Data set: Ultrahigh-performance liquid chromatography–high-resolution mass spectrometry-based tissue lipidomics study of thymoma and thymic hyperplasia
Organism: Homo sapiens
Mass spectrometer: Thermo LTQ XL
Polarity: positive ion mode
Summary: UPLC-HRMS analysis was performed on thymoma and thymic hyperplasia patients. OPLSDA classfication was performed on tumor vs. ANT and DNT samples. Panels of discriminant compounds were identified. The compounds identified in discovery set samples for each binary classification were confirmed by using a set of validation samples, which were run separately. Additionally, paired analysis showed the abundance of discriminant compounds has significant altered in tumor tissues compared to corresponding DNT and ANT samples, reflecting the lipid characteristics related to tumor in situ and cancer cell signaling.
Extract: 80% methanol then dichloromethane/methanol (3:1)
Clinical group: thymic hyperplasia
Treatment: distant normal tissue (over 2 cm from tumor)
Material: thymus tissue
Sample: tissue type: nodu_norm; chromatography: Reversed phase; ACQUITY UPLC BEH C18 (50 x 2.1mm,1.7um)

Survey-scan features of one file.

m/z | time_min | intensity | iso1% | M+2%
125.071 | 1.06 | 3.8e3 | - | -
294.315 | 1.06 | 3.0e3 | - | -
141.113 | 1.06 | 2.8e3 | - | -
393.291 | 1.06 | 2.6e3 | - | -
340.394 | 1.07 | 3.8e4 | 16 | -
549.571 | 1.07 | 2.6e4 | 39 | -
540.446 | 1.07 | 1.3e4 | 37 | -
854.572 | 1.07 | 1.1e4 | 75 | -
115.123 | 1.07 | 1.0e4 | - | -
584.471 | 1.07 | 9.2e3 | 44 | -
174.128 | 1.07 | 5.1e3 | - | -
270.333 | 1.07 | 4.5e3 | - | -
116.107 | 1.07 | 4.4e3 | - | -
236.113 | 1.07 | 3.9e3 | - | -
270.296 | 1.07 | 3.2e3 | - | -
607.648 | 1.07 | 3.1e3 | - | -
653.654 | 1.09 | 3.4e4 | 37 | -
496.419 | 1.09 | 1.6e4 | 22 | -
452.393 | 1.09 | 1.2e4 | - | -
832.573 | 1.09 | 7.3e3 | - | -
833.063 | 1.09 | 6.6e3 | - | -
429.415 | 1.09 | 6.1e3 | - | -
110.060 | 1.09 | 5.9e3 | - | -
811.050 | 1.09 | 5.6e3 | 71 | -
134.987 | 1.09 | 5.2e3 | - | -
216.160 | 1.09 | 4.6e3 | - | -
430.415 | 1.09 | 4.5e3 | - | -
511.519 | 1.11 | 3.4e4 | - | -
411.394 | 1.11 | 1.2e4 | - | -
200.133 | 1.11 | 6.9e3 | - | -
172.153 | 1.11 | 4.2e3 | - | -
340.216 | 1.11 | 3.7e3 | - | -
603.542 | 1.11 | 2.9e3 | - | -
551.587 | 1.12 | 3.4e4 | 40 | -
384.339 | 1.12 | 1.4e4 | - | -
568.426 | 1.12 | 1.3e4 | 45 | -
273.290 | 1.12 | 1.2e4 | - | -
378.409 | 1.12 | 5.1e3 | - | -
339.345 | 1.14 | 1.8e4 | - | -
200.129 | 1.14 | 1.2e4 | - | -
597.513 | 1.14 | 9.3e3 | - | -
810.552 | 1.14 | 7.0e3 | 57 | -
832.559 | 1.14 | 6.6e3 | - | -
621.486 | 1.14 | 6.2e3 | - | -
453.397 | 1.14 | 3.4e3 | - | -
406.317 | 1.14 | 3.4e3 | - | -
327.337 | 1.16 | 3.8e4 | 15 | -
524.370 | 1.16 | 1.8e4 | 32 | -
354.409 | 1.16 | 1.6e4 | 31 | -
398.435 | 1.16 | 1.3e4 | - | -
935.736 | 1.16 | 1.3e4 | 91 | -
438.240 | 1.16 | 1.2e4 | - | -
563.495 | 1.16 | 7.0e3 | - | -
282.307 | 1.16 | 6.5e3 | - | -
833.565 | 1.16 | 5.6e3 | - | -
434.359 | 1.16 | 5.1e3 | - | -
675.676 | 1.16 | 3.7e3 | - | -
271.284 | 1.16 | 3.1e3 | - | -
425.409 | 1.16 | 2.8e3 | - | -
434.218 | 1.16 | 2.8e3 | - | -
282.286 | 1.17 | 4.0e4 | 20 | -
631.525 | 1.17 | 2.7e4 | 35 | -
912.796 | 1.17 | 2.4e4 | 62 | 29
532.226 | 1.17 | 1.8e4 | - | -
564.574 | 1.17 | 1.4e4 | - | -
651.524 | 1.17 | 1.4e4 | 58 | -
282.268 | 1.17 | 1.3e4 | - | -
785.502 | 1.17 | 1.2e4 | - | -
200.129 | 1.17 | 1.1e4 | - | -
583.026 | 1.17 | 9.4e3 | - | -
572.441 | 1.17 | 8.5e3 | - | -
707.623 | 1.17 | 8.0e3 | 71 | -
140.890 | 1.17 | 7.3e3 | - | -
470.373 | 1.17 | 7.0e3 | - | -
355.368 | 1.17 | 6.1e3 | - | -
621.629 | 1.17 | 5.8e3 | - | -
788.545 | 1.17 | 5.5e3 | - | -
500.210 | 1.17 | 5.3e3 | - | -
472.215 | 1.17 | 4.9e3 | - | -
781.484 | 1.17 | 4.5e3 | - | -
404.313 | 1.17 | 4.3e3 | - | -
360.323 | 1.17 | 3.8e3 | - | -
236.168 | 1.17 | 3.0e3 | - | -
524.624 | 1.17 | 2.9e3 | - | -
514.262 | 1.17 | 2.6e3 | - | -
352.394 | 1.19 | 3.2e4 | 14 | -
928.774 | 1.19 | 3.0e4 | 54 | 17
444.362 | 1.19 | 2.0e4 | - | -
679.519 | 1.19 | 1.6e4 | 33 | -
918.745 | 1.19 | 1.5e4 | 91 | 39
682.518 | 1.19 | 1.4e4 | 27 | -
364.342 | 1.19 | 1.2e4 | - | -
408.368 | 1.19 | 1.2e4 | - | -
424.281 | 1.19 | 1.0e4 | - | -
693.571 | 1.19 | 8.9e3 | - | -
996.763 | 1.19 | 8.7e3 | - | -
963.792 | 1.19 | 8.5e3 | - | -
549.409 | 1.19 | 7.8e3 | 43 | -
715.170 | 1.19 | 7.8e3 | - | -
582.523 | 1.19 | 7.4e3 | - | -
258.279 | 1.19 | 7.1e3 | - | -
566.414 | 1.19 | 6.5e3 | - | -
766.526 | 1.19 | 6.1e3 | 64 | -
439.425 | 1.19 | 5.9e3 | - | -
715.488 | 1.19 | 5.9e3 | - | -
567.417 | 1.19 | 4.9e3 | - | -
398.362 | 1.19 | 4.7e3 | - | -
902.774 | 1.19 | 4.6e3 | - | -
151.061 | 1.19 | 4.4e3 | - | -
173.132 | 1.19 | 4.4e3 | - | -
227.212 | 1.19 | 3.7e3 | - | -
141.139 | 1.19 | 3.5e3 | - | -
793.014 | 1.19 | 3.2e3 | - | -
340.321 | 1.19 | 3.2e3 | - | -
755.458 | 1.19 | 2.8e3 | - | -
296.186 | 1.19 | 2.5e3 | - | -
198.257 | 1.20 | 1.9e4 | - | -
320.235 | 1.20 | 1.7e4 | - | -
863.795 | 1.20 | 1.7e4 | 139 | -
482.323 | 1.20 | 1.7e4 | - | -
813.498 | 1.20 | 1.7e4 | 40 | -
386.326 | 1.20 | 1.5e4 | - | -
723.160 | 1.20 | 1.5e4 | 123 | -
667.596 | 1.20 | 1.1e4 | - | -
637.474 | 1.20 | 8.4e3 | - | -
350.254 | 1.20 | 8.1e3 | - | -
433.284 | 1.20 | 7.8e3 | - | -
856.305 | 1.20 | 6.8e3 | 75 | -
466.235 | 1.20 | 6.8e3 | - | -
694.574 | 1.20 | 6.7e3 | - | -
161.107 | 1.20 | 6.7e3 | - | -
902.766 | 1.20 | 6.6e3 | 77 | -
247.234 | 1.20 | 5.8e3 | - | -
745.010 | 1.20 | 5.5e3 | - | -
172.076 | 1.20 | 5.3e3 | - | -
385.360 | 1.20 | 4.5e3 | - | -
744.519 | 1.20 | 4.4e3 | - | -
198.174 | 1.20 | 3.9e3 | - | -
265.253 | 1.20 | 3.8e3 | - | -
402.315 | 1.20 | 3.8e3 | - | -
688.368 | 1.22 | 3.0e4 | 38 | -
412.378 | 1.22 | 2.4e4 | 26 | -
1198.025 | 1.22 | 1.2e4 | 53 | -
288.287 | 1.22 | 1.1e4 | - | -
423.306 | 1.22 | 1.0e4 | - | -
563.600 | 1.22 | 8.3e3 | - | -
769.665 | 1.22 | 7.2e3 | - | -
563.617 | 1.22 | 6.3e3 | - | -
534.435 | 1.22 | 5.5e3 | - | -
205.086 | 1.22 | 5.1e3 | - | -
300.303 | 1.22 | 3.5e3 | - | -
198.338 | 1.22 | 3.2e3 | - | -
283.839 | 1.22 | 2.7e3 | - | -
565.403 | 1.24 | 3.2e4 | 42 | -
282.288 | 1.24 | 3.1e4 | - | -
458.305 | 1.24 | 3.1e4 | 18 | -
282.271 | 1.24 | 2.4e4 | - | -
767.685 | 1.24 | 1.7e4 | 45 | -
472.356 | 1.24 | 1.3e4 | 36 | -
190.106 | 1.24 | 1.2e4 | - | -
344.262 | 1.24 | 1.1e4 | - | -
913.753 | 1.24 | 1.0e4 | 74 | -
282.262 | 1.24 | 8.1e3 | - | -
564.530 | 1.24 | 7.8e3 | - | -
410.245 | 1.24 | 7.5e3 | - | -
282.300 | 1.24 | 7.5e3 | - | -
564.584 | 1.24 | 7.0e3 | - | -
384.366 | 1.24 | 6.7e3 | - | -
398.247 | 1.24 | 6.5e3 | - | -
282.252 | 1.24 | 6.2e3 | - | -
366.409 | 1.24 | 6.0e3 | - | -
452.291 | 1.24 | 5.9e3 | - | -
563.605 | 1.24 | 5.8e3 | - | -
439.244 | 1.24 | 3.8e3 | - | -
308.280 | 1.24 | 3.2e3 | - | -
589.565 | 1.25 | 1.3e4 | 30 | -
602.465 | 1.25 | 8.4e3 | - | -
285.298 | 1.25 | 7.7e3 | - | -
554.211 | 1.25 | 5.7e3 | - | -
744.506 | 1.25 | 5.2e3 | - | -
533.230 | 1.25 | 4.6e3 | - | -
722.496 | 1.25 | 3.9e3 | - | -
160.181 | 1.25 | 3.6e3 | - | -
546.436 | 1.27 | 4.0e4 | 23 | -
296.295 | 1.27 | 2.6e4 | 22 | -
308.295 | 1.27 | 1.4e4 | - | -
453.441 | 1.27 | 1.1e4 | - | -
491.338 | 1.27 | 8.7e3 | - | -
431.383 | 1.27 | 8.1e3 | - | -
789.666 | 1.27 | 6.6e3 | - | -
338.334 | 1.27 | 5.2e3 | - | -
265.144 | 1.27 | 4.9e3 | - | -
602.460 | 1.27 | 4.5e3 | - | -
115.086 | 1.27 | 2.6e3 | - | -
198.258 | 1.28 | 1.2e4 | - | -
443.351 | 1.28 | 3.1e3 | - | -
188.128 | 1.28 | 2.7e3 | - | -
628.193 | 1.30 | 2.3e4 | 38 | 22
384.360 | 1.30 | 1.1e4 | - | -
631.609 | 1.30 | 1.1e4 | - | -
